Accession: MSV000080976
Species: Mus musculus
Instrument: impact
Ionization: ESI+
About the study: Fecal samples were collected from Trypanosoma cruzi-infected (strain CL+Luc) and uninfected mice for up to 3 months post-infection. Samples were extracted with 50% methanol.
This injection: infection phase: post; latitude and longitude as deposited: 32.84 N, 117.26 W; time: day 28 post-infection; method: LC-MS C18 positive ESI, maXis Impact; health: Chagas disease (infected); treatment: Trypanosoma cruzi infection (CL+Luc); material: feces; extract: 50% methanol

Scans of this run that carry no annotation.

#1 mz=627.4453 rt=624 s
117.0957 [49], 175.1375 [31], 186.1290 [25], 313.2032 [26], 331.2116 [28], 371.2439 [25], 380.2480 [45], 389.2536 [80], 409.2708 [42], 438.2902 [45], 447.2948 [100], 448.2992 [27], 467.3136 [43], 496.3308 [35], 505.3364 [83], 506.3416 [25], 525.3545 [29], 563.3779 [75], 621.4213 [71], 622.4227 [35], 624.0919 [28], 624.4257 [32]

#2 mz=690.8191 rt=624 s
99.0856 [41], 117.0960 [86], 157.1271 [40], 175.1369 [69], 233.1786 [37], 389.2538 [53], 405.2490 [50], 417.2653 [37], 438.2909 [36], 446.2888 [42], 447.2949 [64], 504.3297 [43], 505.3366 [67], 563.3792 [58], 621.4200 [59], 637.4161 [40], 679.4602 [60], 687.4656 [70], 687.7997 [100], 688.1348 [65], 688.4703 [51], 688.9664 [37]

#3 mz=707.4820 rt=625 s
117.0960 [6], 175.1371 [5], 381.2402 [4], 389.2534 [7], 391.2342 [4], 409.2683 [5], 410.2605 [6], 438.2906 [5], 439.2801 [6], 447.2943 [8], 467.3126 [4], 468.3018 [7], 497.3243 [5], 505.3365 [7], 526.3449 [5], 555.3657 [4], 563.3776 [6], 621.4185 [5], 623.4002 [4], 679.4624 [8], 681.4415 [5], 707.4818 [100]

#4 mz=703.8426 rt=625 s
117.0960 [67], 175.1372 [52], 389.2527 [50], 409.2703 [34], 410.2612 [40], 438.2893 [33], 439.2805 [45], 447.2946 [61], 449.2739 [36], 467.3098 [35], 468.3022 [48], 497.3239 [46], 505.3364 [57], 526.3427 [40], 563.3777 [46], 621.4189 [59], 623.4012 [35], 679.4614 [61], 681.4418 [41], 701.4683 [88], 701.8040 [100], 702.1390 [77]

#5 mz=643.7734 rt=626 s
117.0960 [5], 373.2414 [3], 375.2388 [4], 389.2548 [5], 402.2629 [3], 409.2699 [3], 431.2829 [4], 433.2798 [5], 438.2919 [3], 447.2940 [6], 460.3037 [4], 489.3235 [3], 491.3218 [4], 505.3357 [5], 518.3474 [3], 549.3638 [4], 563.3794 [5], 607.4053 [4], 621.4206 [5], 641.9286 [3], 642.1769 [4], 643.7738 [100]

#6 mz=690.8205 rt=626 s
117.0960 [100], 157.1268 [47], 175.1373 [74], 233.1785 [44], 389.2534 [78], 405.2493 [48], 417.2697 [42], 446.2887 [41], 447.2954 [94], 463.2900 [52], 475.3086 [48], 504.3314 [47], 505.3372 [83], 521.3323 [40], 563.3775 [73], 579.3723 [43], 621.4207 [70], 637.4165 [61], 679.4637 [74], 687.4694 [40], 687.8002 [52], 688.4668 [45]

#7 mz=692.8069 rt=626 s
117.0960 [7], 175.1372 [5], 380.2495 [4], 388.2464 [5], 389.2536 [7], 405.2480 [4], 409.2710 [5], 417.2669 [5], 438.2901 [4], 446.2885 [5], 447.2946 [9], 463.2895 [4], 467.3113 [4], 475.3093 [6], 504.3311 [6], 505.3387 [7], 563.3796 [6], 579.3743 [4], 621.4219 [6], 637.4162 [4], 679.4614 [9], 692.8067 [100]

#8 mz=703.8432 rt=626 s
117.0957 [81], 175.1375 [63], 389.2540 [65], 391.2336 [38], 409.2703 [41], 410.2617 [47], 439.2823 [48], 447.2957 [77], 467.3112 [37], 468.3022 [48], 497.3241 [46], 505.3364 [59], 526.3452 [39], 563.3794 [54], 621.4200 [57], 623.4004 [37], 677.7960 [39], 679.4639 [61], 681.4447 [47], 701.4700 [100], 701.8031 [96], 702.1370 [83]

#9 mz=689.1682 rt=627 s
117.0961 [83], 157.1273 [46], 175.1368 [69], 233.1782 [49], 380.2490 [46], 389.2541 [71], 405.2496 [51], 409.2712 [45], 417.2677 [65], 438.2909 [47], 446.2901 [58], 447.2955 [100], 463.2909 [51], 475.3082 [55], 504.3299 [54], 505.3372 [82], 563.3796 [66], 621.4216 [77], 637.4147 [45], 679.4644 [74], 687.1281 [49], 687.4642 [68]

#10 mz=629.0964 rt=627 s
117.0958 [4], 175.1374 [3], 313.2016 [3], 331.2114 [3], 351.2281 [2], 380.2494 [3], 389.2529 [7], 409.2694 [5], 409.7706 [2], 438.2900 [5], 438.7911 [2], 447.2948 [9], 448.2971 [2], 467.3118 [5], 467.8137 [2], 496.3327 [4], 505.3363 [8], 525.3537 [2], 563.3774 [7], 621.4200 [8], 622.4213 [3], 629.0976 [100]

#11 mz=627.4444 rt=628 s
117.0956 [42], 175.1373 [31], 313.2027 [28], 331.2121 [29], 371.2444 [25], 380.2487 [34], 389.2539 [72], 409.2692 [43], 409.7696 [22], 438.2896 [47], 438.7911 [24], 447.2950 [100], 448.2982 [25], 467.3112 [46], 467.8138 [24], 496.3328 [31], 505.3368 [80], 506.3406 [24], 525.3531 [24], 563.3776 [76], 621.4187 [80], 622.4238 [34]

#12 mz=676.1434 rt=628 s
117.0954 [89], 175.1368 [72], 233.1780 [47], 361.2227 [48], 389.2529 [68], 395.2542 [48], 409.2697 [46], 419.2638 [73], 424.2737 [54], 447.2945 [100], 453.2959 [54], 477.3051 [69], 482.3154 [48], 505.3355 [90], 535.3475 [49], 563.3776 [64], 593.3901 [63], 621.4202 [73], 651.4305 [62], 672.7923 [53], 673.1230 [80], 673.4605 [54]

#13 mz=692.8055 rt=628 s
117.0959 [6], 175.1368 [5], 380.2494 [5], 388.2460 [5], 389.2536 [7], 405.2481 [5], 409.2692 [6], 417.2664 [6], 438.2905 [6], 446.2878 [7], 447.2952 [9], 463.2894 [4], 467.3117 [4], 475.3083 [6], 504.3292 [5], 505.3359 [8], 533.3516 [5], 563.3776 [7], 621.4196 [7], 637.4165 [5], 679.4624 [8], 692.8055 [100]

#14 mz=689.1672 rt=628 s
117.0960 [95], 175.1373 [78], 388.2471 [49], 389.2535 [78], 405.2480 [59], 417.2677 [60], 438.2905 [55], 446.2873 [62], 447.2956 [100], 463.2902 [57], 475.3094 [67], 504.3300 [62], 505.3362 [81], 521.3319 [51], 563.3782 [75], 579.3716 [50], 621.4191 [76], 637.4156 [54], 679.4614 [88], 686.7922 [59], 687.1254 [74], 687.4647 [70]

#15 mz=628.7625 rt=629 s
117.0959 [4], 175.1370 [3], 313.2021 [3], 331.2115 [3], 351.2280 [2], 371.2435 [3], 380.2483 [4], 389.2533 [8], 409.2697 [5], 438.2907 [5], 438.7927 [3], 447.2949 [11], 448.2989 [2], 467.3115 [5], 467.8144 [2], 496.3325 [4], 505.3366 [8], 525.3539 [3], 563.3777 [8], 621.4191 [9], 622.4216 [3], 628.7628 [100]

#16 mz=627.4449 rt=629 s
117.0956 [42], 175.1366 [33], 233.1781 [21], 313.2024 [29], 331.2120 [26], 371.2422 [22], 380.2488 [37], 389.2527 [83], 409.2696 [50], 438.2899 [55], 438.7932 [26], 447.2957 [100], 448.2975 [29], 467.3110 [45], 467.8130 [22], 496.3315 [31], 505.3363 [85], 506.3406 [24], 563.3792 [73], 564.3835 [24], 621.4197 [80], 622.4224 [30]

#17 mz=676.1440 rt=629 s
117.0956 [86], 157.1267 [42], 175.1371 [59], 233.1780 [44], 361.2218 [43], 389.2540 [66], 395.2542 [46], 409.2696 [50], 419.2648 [70], 424.2769 [49], 438.2908 [43], 447.2946 [100], 453.2961 [53], 477.3054 [61], 482.3185 [52], 505.3361 [75], 511.3377 [43], 535.3473 [54], 563.3769 [73], 593.3890 [54], 621.4186 [71], 651.4299 [70]

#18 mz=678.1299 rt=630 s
117.0958 [7], 175.1375 [5], 361.2221 [4], 389.2523 [7], 395.2549 [6], 409.2708 [6], 419.2635 [7], 424.2752 [7], 438.2903 [7], 447.2952 [8], 453.2962 [7], 467.3105 [4], 477.3051 [5], 482.3166 [7], 496.3336 [4], 505.3358 [7], 511.3393 [5], 563.3783 [6], 593.3887 [5], 621.4208 [7], 651.4274 [6], 678.1301 [100]

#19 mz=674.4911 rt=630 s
117.0956 [83], 175.1370 [64], 361.2222 [54], 380.2484 [45], 389.2530 [84], 395.2537 [51], 409.2697 [52], 419.2625 [69], 424.2748 [60], 438.2911 [56], 447.2943 [100], 453.2947 [68], 467.3107 [47], 477.3044 [60], 482.3168 [60], 505.3365 [79], 511.3374 [49], 535.3450 [52], 563.3789 [71], 593.3893 [52], 621.4188 [75], 651.4303 [68]

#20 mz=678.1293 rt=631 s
117.0956 [6], 175.1366 [4], 380.2486 [5], 389.2537 [7], 395.2551 [6], 409.2693 [6], 419.2637 [6], 424.2748 [6], 438.2901 [5], 447.2935 [9], 453.2950 [7], 467.3112 [5], 477.3057 [5], 482.3162 [6], 505.3350 [6], 511.3365 [5], 535.3478 [5], 563.3788 [7], 593.3904 [5], 621.4192 [7], 651.4293 [6], 678.1306 [100]

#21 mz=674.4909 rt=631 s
117.0955 [86], 175.1371 [64], 233.1783 [42], 380.2487 [42], 389.2540 [75], 395.2542 [48], 409.2694 [57], 419.2636 [77], 424.2754 [61], 438.2901 [50], 447.2946 [100], 453.2968 [71], 467.3112 [53], 477.3049 [61], 482.3179 [58], 505.3362 [81], 511.3373 [51], 535.3458 [57], 563.3771 [71], 593.3903 [53], 621.4200 [77], 651.4299 [64]

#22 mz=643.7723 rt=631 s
117.0957 [8], 175.1373 [6], 389.2538 [9], 402.2625 [5], 409.2715 [7], 431.2810 [5], 433.2792 [5], 438.2917 [7], 447.2944 [12], 460.3032 [5], 467.3116 [7], 489.3236 [4], 491.3211 [4], 505.3344 [8], 549.3594 [5], 563.3763 [8], 621.4183 [9], 641.1857 [5], 641.4333 [5], 641.9232 [19], 642.1769 [25], 643.7733 [100]

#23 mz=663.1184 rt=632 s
117.0956 [6], 175.1371 [4], 375.2371 [5], 380.2476 [3], 389.2527 [5], 402.2625 [4], 409.2693 [5], 431.2823 [5], 433.2791 [5], 438.2903 [4], 447.2950 [8], 460.3022 [5], 467.3110 [3], 489.3227 [5], 491.3200 [5], 505.3356 [6], 518.3451 [3], 549.3599 [4], 563.3765 [5], 607.4025 [4], 621.4178 [6], 663.1198 [100]

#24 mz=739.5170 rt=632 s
99.0854 [56], 115.0804 [46], 117.0956 [100], 133.0901 [40], 157.1260 [55], 175.1364 [84], 233.1768 [55], 389.2524 [45], 447.2940 [68], 461.2910 [39], 490.3163 [45], 505.3363 [57], 519.3349 [41], 563.3773 [56], 621.4194 [56], 679.4601 [51], 725.4651 [51], 735.8217 [52], 736.1608 [97], 736.4947 [95], 736.8274 [50], 737.5002 [78]

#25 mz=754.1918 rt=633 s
99.0849 [63], 115.0798 [43], 117.0955 [100], 157.1258 [47], 175.1366 [83], 233.1781 [50], 389.2532 [62], 409.2679 [41], 425.2652 [53], 447.2947 [67], 454.2860 [46], 483.3044 [41], 505.3374 [55], 512.3271 [41], 563.3780 [56], 621.4205 [56], 679.4583 [65], 711.4501 [41], 737.5017 [64], 750.4987 [58], 750.8352 [56], 751.1681 [50]

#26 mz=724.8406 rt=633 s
99.0850 [26], 115.0806 [25], 117.0957 [56], 157.1261 [31], 175.1372 [49], 233.1782 [29], 389.2522 [23], 391.2324 [24], 419.2632 [21], 439.2826 [24], 447.2943 [30], 497.3208 [22], 505.3328 [29], 563.3772 [25], 621.4175 [31], 677.4566 [21], 679.4600 [27], 709.4730 [23], 721.4868 [80], 721.8215 [100], 722.1536 [64], 722.4901 [39]

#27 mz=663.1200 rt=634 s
117.0958 [5], 175.1374 [3], 375.2375 [4], 389.2530 [5], 402.2618 [4], 409.2690 [4], 431.2819 [5], 433.2796 [5], 438.2902 [4], 447.2954 [6], 460.3025 [4], 467.3117 [3], 489.3231 [4], 491.3205 [4], 496.3316 [3], 505.3362 [5], 518.3461 [3], 549.3614 [4], 563.3784 [5], 607.4050 [4], 621.4181 [5], 663.1201 [100]

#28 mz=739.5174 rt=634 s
99.0856 [50], 117.0954 [100], 157.1268 [50], 175.1373 [75], 233.1781 [45], 377.2150 [36], 389.2534 [57], 432.2725 [39], 447.2951 [66], 461.2934 [37], 490.3143 [42], 505.3357 [58], 519.3350 [41], 563.3775 [40], 621.4186 [46], 667.4269 [43], 679.4608 [61], 725.4683 [42], 735.8277 [50], 736.1587 [62], 736.4962 [73], 737.5012 [59]

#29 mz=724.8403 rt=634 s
99.0850 [47], 115.0798 [37], 117.0958 [100], 157.1256 [44], 175.1375 [90], 233.1783 [45], 389.2529 [50], 410.2614 [34], 439.2806 [39], 447.2946 [58], 468.3030 [41], 497.3231 [42], 505.3356 [56], 563.3772 [34], 621.4182 [51], 623.3990 [41], 679.4597 [53], 681.4410 [43], 721.1510 [40], 721.4875 [98], 721.8218 [95], 722.1543 [65]

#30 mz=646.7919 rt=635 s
117.0959 [34], 175.1368 [27], 186.1279 [18], 233.1765 [19], 313.2013 [19], 331.2112 [19], 380.2504 [28], 389.2540 [60], 409.2690 [35], 438.2900 [34], 438.7914 [22], 447.2960 [62], 467.3094 [34], 496.3331 [24], 505.3347 [61], 506.3394 [19], 563.3779 [57], 621.4196 [52], 643.4377 [75], 643.7726 [100], 644.1065 [57], 644.4388 [28]
